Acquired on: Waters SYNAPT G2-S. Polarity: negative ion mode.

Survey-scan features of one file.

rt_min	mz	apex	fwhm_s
7.06	461.229	1.5e4	17
7.06	345.149	1.1e4	13
7.06	627.359	1.0e4	25
7.06	495.248	5.2e3	28
7.06	287.607	3.5e3	24
7.06	333.201	3.4e3	33
7.06	413.134	2.9e3	22
7.06	483.210	2.5e3	32
7.06	531.210	1.7e3	40
7.14	465.239	4.7e5	15
7.14	533.224	3.8e4	15
7.14	369.148	1.2e4	15
7.14	539.236	8.2e3	24
7.14	405.255	7.1e3	24
7.14	607.333	6.1e3	20
7.14	183.137	2.3e3	33
7.14	277.140	2.0e3	20
7.14	455.219	1.7e3	32
7.14	457.158	1.6e3	12
7.20	369.167	1.1e5	17
7.20	471.231	6.8e4	12
7.20	509.263	3.9e4	15
7.20	493.213	5.9e3	37
7.20	577.248	5.1e3	15
7.20	145.929	3.0e3	215
7.20	301.160	2.4e3	20
7.20	444.265	1.7e3	20
7.26	510.240	2.3e4	15
7.26	553.288	3.6e3	20
7.26	517.284	2.5e3	28
7.26	347.164	2.1e3	20
7.34	446.282	1.5e5	20
7.34	515.267	5.8e3	20
7.34	611.364	4.4e3	28
7.34	499.279	3.1e3	24
7.34	589.285	2.1e3	20
7.34	315.176	1.7e3	20
7.34	523.242	1.6e3	17
7.40	419.220	2.2e4	13
7.40	567.304	1.3e4	17
7.40	489.260	1.2e4	13
7.40	359.165	8.2e3	17
7.40	441.202	4.6e3	17
7.40	224.059	4.4e3	28
7.40	427.150	2.9e3	17
7.47	512.257	1.8e5	13
7.47	534.238	2.1e4	13
7.47	293.174	4.0e3	28
7.47	243.157	3.1e3	16
7.47	453.203	2.5e3	16
7.47	477.249	2.5e3	12
7.47	493.269	1.8e3	33
7.53	395.200	9.1e3	16
7.53	227.126	3.0e3	20
7.61	325.178	8.9e3	40
7.86	397.215	4.1e3	28
7.86	288.615	3.9e3	43
8.08	455.238	1.0e4	16
8.33	573.167	2.2e3	13
8.66	116.928	1.1e4	156
8.80	337.199	2.7e3	16
8.80	307.189	1.9e3	21
8.88	339.194	7.2e3	33
9.01	265.144	6.4e4	15
9.01	333.129	1.8e3	15
9.07	297.148	2.2e4	20
9.13	299.254	1.1e4	15
9.13	367.240	2.2e3	15
9.26	311.196	7.8e3	16
9.88	128.927	2.5e3	193
10.02	100.933	5.2e3	187
10.07	144.922	5.6e3	187
10.07	134.894	1.9e3	248
10.15	355.152	1.2e4	17
10.55	321.168	3.1e3	37
10.69	409.303	2.1e4	12
10.77	383.182	8.7e3	13
11.57	448.818	1.7e3	101
11.57	279.159	1.7e3	33
11.63	309.169	3.2e3	33
11.90	311.163	1.9e4	76
11.90	600.763	2.2e3	203
12.04	364.862	3.0e3	170
12.51	128.959	2.9e3	186
12.65	432.847	3.3e3	195
12.71	516.806	3.3e3	191
12.84	448.821	1.9e3	141
12.90	684.723	1.6e3	113
13.04	280.904	4.2e3	154
13.12	820.693	3.1e3	190
13.12	752.708	3.0e3	186
13.12	196.945	2.5e3	202
13.12	836.666	2.0e3	163
13.18	264.930	7.7e3	193
13.18	348.889	5.9e3	190
13.18	416.874	5.7e3	177
13.18	500.833	5.2e3	173
13.18	804.720	3.7e3	40
13.18	652.776	3.5e3	68
13.18	736.734	3.4e3	53
